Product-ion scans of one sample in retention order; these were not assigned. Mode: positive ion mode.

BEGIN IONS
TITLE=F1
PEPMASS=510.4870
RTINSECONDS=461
493.410 100
494.411 32
133.086 25
283.176 24
177.112 16
495.419 13
299.294 8
343.313 7
507.315 5
134.089 4
495.373 4
221.136 4
508.333 4
227.125 4
300.295 4
449.396 4
239.237 4
245.143 4
508.768 3
122.108 3
166.127 3
211.237 3
493.354 3
369.204 3
508.371 3
175.071 3
256.155 3
366.181 3
END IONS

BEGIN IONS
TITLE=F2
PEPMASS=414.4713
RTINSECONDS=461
396.420 100
397.421 43
412.311 17
117.094 15
107.071 13
411.305 13
394.363 13
378.419 13
411.348 12
395.372 11
317.305 11
352.399 10
374.280 10
412.359 10
272.166 8
289.294 8
133.102 8
169.120 8
176.143 8
111.115 7
123.112 7
128.065 7
136.163 7
187.144 7
394.404 7
397.273 7
176.114 7
187.026 7
END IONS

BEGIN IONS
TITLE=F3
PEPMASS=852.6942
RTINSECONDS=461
848.670 100
507.331 42
391.283 41
510.352 39
509.346 36
850.669 32
849.666 31
851.126 29
811.546 26
530.349 25
245.004 25
513.360 25
792.525 23
794.026 23
283.162 22
338.095 22
343.166 22
506.353 22
575.342 22
851.187 22
167.103 21
174.125 21
245.231 21
255.058 21
281.185 21
457.346 21
727.808 21
850.595 21
END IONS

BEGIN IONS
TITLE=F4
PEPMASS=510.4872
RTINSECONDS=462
493.410 100
494.415 33
283.175 27
133.085 18
177.112 13
299.294 11
343.317 6
495.419 5
221.138 5
239.145 4
405.352 4
178.115 4
141.164 4
161.118 3
455.322 3
449.384 3
507.354 3
131.069 3
371.251 3
411.289 3
508.385 3
284.176 3
477.363 3
211.239 2
465.381 2
508.326 2
265.163 2
231.127 2
END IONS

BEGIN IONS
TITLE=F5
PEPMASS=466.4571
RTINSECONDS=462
449.384 100
239.148 40
450.384 31
133.087 24
177.111 13
117.094 6
343.320 6
299.298 5
221.139 5
255.267 5
451.389 5
211.242 4
447.311 4
361.337 4
155.180 3
421.345 3
109.023 3
157.092 3
126.108 3
163.074 3
256.276 3
91.048 3
141.167 3
349.289 3
423.294 3
163.115 3
449.312 3
181.104 2
END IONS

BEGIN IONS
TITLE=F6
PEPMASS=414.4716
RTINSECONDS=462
396.418 100
397.419 30
317.302 19
412.363 17
411.367 13
107.068 10
412.323 10
318.314 9
367.390 9
378.411 8
121.101 7
135.117 7
141.086 6
273.228 6
355.309 6
353.381 6
95.085 6
139.112 6
400.385 6
123.121 6
322.321 6
108.070 5
276.718 5
165.086 5
191.107 5
217.161 5
334.721 5
395.360 5
END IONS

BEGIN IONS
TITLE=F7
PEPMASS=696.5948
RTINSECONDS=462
309.279 100
310.282 48
679.500 30
680.499 23
309.199 15
163.074 13
157.107 10
693.444 10
677.503 9
681.505 9
572.189 8
265.162 8
694.936 8
215.252 7
647.479 7
99.040 7
121.099 7
338.087 7
381.108 7
541.867 7
133.088 7
157.084 7
237.056 7
239.105 7
255.150 7
343.220 7
525.862 7
122.068 6
END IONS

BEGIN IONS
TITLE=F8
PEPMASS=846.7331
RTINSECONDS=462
173.152 100
232.196 100
535.364 76
231.195 71
109.067 67
175.113 67
240.238 60
829.623 60
109.025 58
115.111 58
117.087 58
395.416 58
425.305 58
210.094 56
317.222 56
389.209 56
843.414 56
843.575 56
135.114 53
165.086 53
208.144 53
415.428 53
677.425 53
419.242 51
545.311 51
808.321 51
830.632 51
156.089 49
END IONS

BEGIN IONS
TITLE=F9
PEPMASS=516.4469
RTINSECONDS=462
513.347 100
474.361 97
340.296 93
347.215 90
384.228 87
490.374 87
453.212 83
369.197 80
455.307 80
479.368 80
176.082 77
477.332 77
185.116 73
222.206 73
231.133 73
339.310 73
471.209 73
506.921 73
245.119 70
245.142 70
353.340 70
411.316 70
429.172 70
461.339 70
495.380 70
111.042 67
167.000 67
227.121 67
END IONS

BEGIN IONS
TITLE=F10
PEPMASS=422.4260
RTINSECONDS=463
405.357 100
195.123 44
406.359 37
133.084 13
299.291 10
177.112 9
196.126 8
211.247 6
407.369 4
97.103 4
375.325 4
255.264 3
141.166 3
197.128 3
361.342 3
249.149 3
107.078 3
135.098 3
339.291 2
420.301 2
111.115 2
340.299 2
261.121 2
281.288 2
420.215 2
127.150 2
139.149 2
159.084 2
END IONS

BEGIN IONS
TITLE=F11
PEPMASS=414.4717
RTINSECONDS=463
396.419 100
397.422 23
398.428 10
378.417 10
411.363 9
412.362 9
107.049 7
109.106 6
395.295 6
397.883 6
104.073 6
127.079 6
129.055 6
392.286 5
121.099 5
221.159 5
255.214 5
159.100 5
162.138 5
191.173 5
361.785 5
390.233 5
283.138 5
412.285 5
173.126 5
205.194 5
321.201 5
353.385 5
END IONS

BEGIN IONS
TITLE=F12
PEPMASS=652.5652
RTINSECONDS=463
337.104 100
309.280 50
635.482 22
338.110 13
636.489 12
310.282 10
311.288 6
97.105 6
340.111 5
637.478 5
397.215 5
223.159 4
255.236 4
337.185 4
340.285 4
612.459 4
133.081 4
133.102 4
159.112 4
243.113 4
297.248 4
339.185 4
485.390 4
649.424 4
112.071 4
117.072 4
181.120 4
187.112 4
END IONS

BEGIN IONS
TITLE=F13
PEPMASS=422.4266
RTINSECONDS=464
405.358 100
195.123 42
406.360 27
133.086 15
177.112 11
196.126 7
407.362 7
151.096 4
299.294 3
408.366 2
127.148 2
155.179 2
134.087 2
111.116 2
211.242 2
300.300 2
343.316 2
361.333 2
375.324 2
255.266 2
381.204 1
107.069 1
212.245 1
337.102 1
337.178 1
405.098 1
231.136 1
137.130 1
END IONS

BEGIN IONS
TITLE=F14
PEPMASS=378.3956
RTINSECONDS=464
151.096 100
361.330 69
133.086 21
362.333 15
152.102 8
211.242 5
363.331 5
299.293 5
107.070 4
153.104 3
169.192 3
317.304 3
155.179 2
89.059 2
152.999 2
337.108 2
293.987 2
201.094 2
107.091 2
153.164 2
167.038 2
362.397 2
157.102 2
159.027 2
195.113 2
255.257 2
269.231 2
130.998 2
END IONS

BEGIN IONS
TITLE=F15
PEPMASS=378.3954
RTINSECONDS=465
151.096 100
361.330 78
133.086 65
339.185 22
179.107 22
362.330 20
239.241 18
152.099 15
317.302 14
198.996 14
299.294 13
250.081 12
341.187 10
339.282 10
98.979 10
105.069 10
165.002 10
113.895 9
170.996 9
183.184 9
227.058 9
153.000 9
189.004 9
240.148 9
134.089 9
155.175 9
223.101 9
295.246 9
END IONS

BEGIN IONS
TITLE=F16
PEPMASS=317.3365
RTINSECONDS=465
149.060 100
105.036 26
107.069 26
211.244 10
150.064 8
123.076 8
315.248 8
145.084 7
269.225 7
223.061 7
281.254 7
113.126 6
END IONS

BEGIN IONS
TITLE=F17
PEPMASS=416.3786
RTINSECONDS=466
414.429 100
396.417 74
143.070 50
125.058 42
399.311 35
239.237 32
397.425 27
381.300 26
97.063 11
413.369 10
111.117 10
240.238 9
400.309 8
378.403 8
396.341 7
145.077 7
382.298 7
147.116 7
165.168 6
195.981 6
105.069 6
121.093 6
133.111 6
167.085 6
375.843 6
107.082 6
110.068 6
320.905 6
END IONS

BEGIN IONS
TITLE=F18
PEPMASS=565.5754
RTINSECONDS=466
265.253 100
283.263 56
309.280 21
547.504 17
247.242 16
266.256 15
284.266 15
121.100 10
529.498 10
191.181 10
195.176 8
167.141 8
109.103 8
123.115 7
530.500 6
241.215 6
213.189 6
177.162 5
139.113 5
149.130 5
227.201 5
200.178 5
310.284 5
135.119 5
199.171 5
551.389 4
163.149 4
248.245 4
END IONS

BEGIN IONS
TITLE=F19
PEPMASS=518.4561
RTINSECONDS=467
309.281 100
483.367 76
313.275 75
245.138 56
227.128 44
503.394 34
484.374 18
272.258 18
243.122 16
504.400 16
125.098 15
515.352 14
246.142 13
314.276 13
315.283 13
310.286 13
481.362 12
228.133 11
239.151 11
133.061 10
404.330 10
109.099 10
167.103 10
119.086 9
143.110 9
339.244 9
105.071 9
141.091 9
END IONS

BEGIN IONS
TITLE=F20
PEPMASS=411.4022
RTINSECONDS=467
396.418 100
91.052 44
105.070 40
393.351 30
107.052 24
305.300 23
279.178 21
105.034 20
161.131 19
177.169 19
195.119 19
297.200 19
143.086 18
147.118 18
364.315 18
95.084 17
120.106 17
163.069 17
253.220 17
259.248 17
373.315 17
409.335 17
112.088 17
133.102 17
159.114 17
197.127 17
227.175 17
320.304 17
END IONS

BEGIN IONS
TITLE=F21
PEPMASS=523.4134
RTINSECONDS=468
521.343 100
309.279 25
520.472 16
479.394 14
245.140 12
310.287 12
227.129 10
109.102 10
272.255 9
193.122 9
97.103 8
246.145 8
95.084 8
131.079 8
175.147 8
493.338 8
229.135 7
312.207 7
171.069 7
177.121 7
294.171 7
459.888 7
133.079 7
211.091 7
217.070 7
227.058 7
165.096 6
192.117 6
END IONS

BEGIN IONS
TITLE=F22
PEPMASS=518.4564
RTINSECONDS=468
245.139 100
227.128 89
313.274 81
483.368 66
314.278 19
484.372 16
243.122 12
246.141 12
228.132 11
485.377 8
125.097 6
482.350 6
481.347 5
316.281 4
315.277 4
97.103 4
247.138 4
171.102 4
331.282 3
189.107 3
515.355 3
516.361 3
173.119 3
323.325 3
101.063 3
109.065 3
107.087 3
155.102 3
END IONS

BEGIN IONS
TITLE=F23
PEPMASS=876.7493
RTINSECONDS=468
859.630 100
860.632 80
133.086 43
309.182 31
523.366 31
357.343 27
313.309 26
467.352 25
488.294 25
330.034 22
873.517 22
289.088 20
503.306 20
126.135 19
311.192 19
328.209 19
873.568 19
113.058 19
365.133 19
617.360 19
695.554 19
874.520 19
193.155 18
793.662 18
97.061 17
104.061 17
111.117 17
121.064 17
END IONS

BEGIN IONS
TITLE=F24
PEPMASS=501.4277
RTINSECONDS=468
227.128 100
313.274 89
245.138 86
483.366 73
484.370 29
314.274 20
125.097 14
485.369 14
228.132 12
171.102 11
243.121 10
246.141 10
189.112 9
315.278 8
107.082 8
303.180 7
115.044 7
393.303 6
423.388 6
481.355 6
482.345 6
108.944 6
196.141 6
195.122 6
383.931 6
95.090 5
216.187 5
331.271 5
END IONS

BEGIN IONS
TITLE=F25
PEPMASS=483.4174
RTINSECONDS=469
481.354 100
125.099 61
141.117 61
481.802 49
171.102 46
155.176 43
469.360 43
239.241 39
307.297 39
183.138 37
405.351 37
309.255 36
133.088 34
210.120 34
227.132 34
228.135 33
467.823 33
199.161 31
381.341 31
381.388 31
466.398 31
481.310 31
119.090 30
195.169 30
203.117 30
207.139 30
373.177 30
387.184 30
END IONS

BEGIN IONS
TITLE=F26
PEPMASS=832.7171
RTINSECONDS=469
815.605 100
523.365 63
309.192 46
357.346 39
817.627 39
816.609 31
133.088 30
177.113 30
337.104 30
521.344 25
367.277 22
313.303 21
459.270 20
372.229 20
139.077 19
325.197 19
411.469 19
829.531 19
129.851 18
213.200 18
231.998 18
600.184 18
777.495 18
380.161 18
563.381 18
221.140 17
447.210 17
259.193 16
END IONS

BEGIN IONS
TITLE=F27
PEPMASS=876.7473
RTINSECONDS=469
873.557 100
467.346 88
309.273 76
221.135 70
860.630 70
133.090 64
282.196 64
321.083 62
321.216 62
547.216 56
177.111 54
414.429 54
175.094 52
375.304 52
127.113 50
119.085 48
183.031 48
516.275 48
328.155 46
433.331 46
705.949 46
233.144 44
423.069 44
523.355 44
282.276 42
283.938 42
591.255 42
591.521 42
END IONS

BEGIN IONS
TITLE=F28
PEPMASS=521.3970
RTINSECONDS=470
483.367 100
484.369 45
227.128 40
313.271 25
245.141 23
228.133 19
314.278 16
485.375 13
125.096 9
519.365 9
246.142 6
257.249 5
195.127 5
111.078 4
161.130 4
238.036 4
248.151 4
282.052 4
299.260 4
332.285 4
364.983 4
473.361 4
106.070 4
165.083 4
169.116 4
304.216 4
373.307 4
97.100 4
END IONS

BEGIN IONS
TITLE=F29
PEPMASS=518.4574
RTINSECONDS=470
483.369 100
227.127 75
313.273 38
484.375 33
245.137 29
314.279 14
228.130 14
485.372 12
125.097 11
246.144 10
481.351 10
107.083 5
97.102 5
229.136 4
183.098 4
315.276 4
149.133 3
105.077 3
192.037 3
95.084 3
372.071 3
133.015 3
239.237 3
272.253 3
309.281 3
123.075 3
248.151 3
263.162 3
END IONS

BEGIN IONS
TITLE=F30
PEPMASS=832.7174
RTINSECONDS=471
815.607 100
816.615 79
523.356 76
133.088 37
313.317 35
483.370 35
245.135 29
309.187 24
817.619 21
117.091 20
485.287 20
521.334 20
383.318 19
484.374 19
177.110 17
155.139 15
198.127 15
217.161 15
241.074 14
293.223 14
173.153 14
327.205 14
521.377 14
812.033 14
421.296 13
639.504 13
830.528 13
361.327 13
END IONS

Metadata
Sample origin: Homo sapiens
MS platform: maXis
Study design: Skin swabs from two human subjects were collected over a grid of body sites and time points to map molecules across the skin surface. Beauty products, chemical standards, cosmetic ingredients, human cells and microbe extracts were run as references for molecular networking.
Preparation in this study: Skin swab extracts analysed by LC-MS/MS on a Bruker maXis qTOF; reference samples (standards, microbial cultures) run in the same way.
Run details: material: skin swab
Study: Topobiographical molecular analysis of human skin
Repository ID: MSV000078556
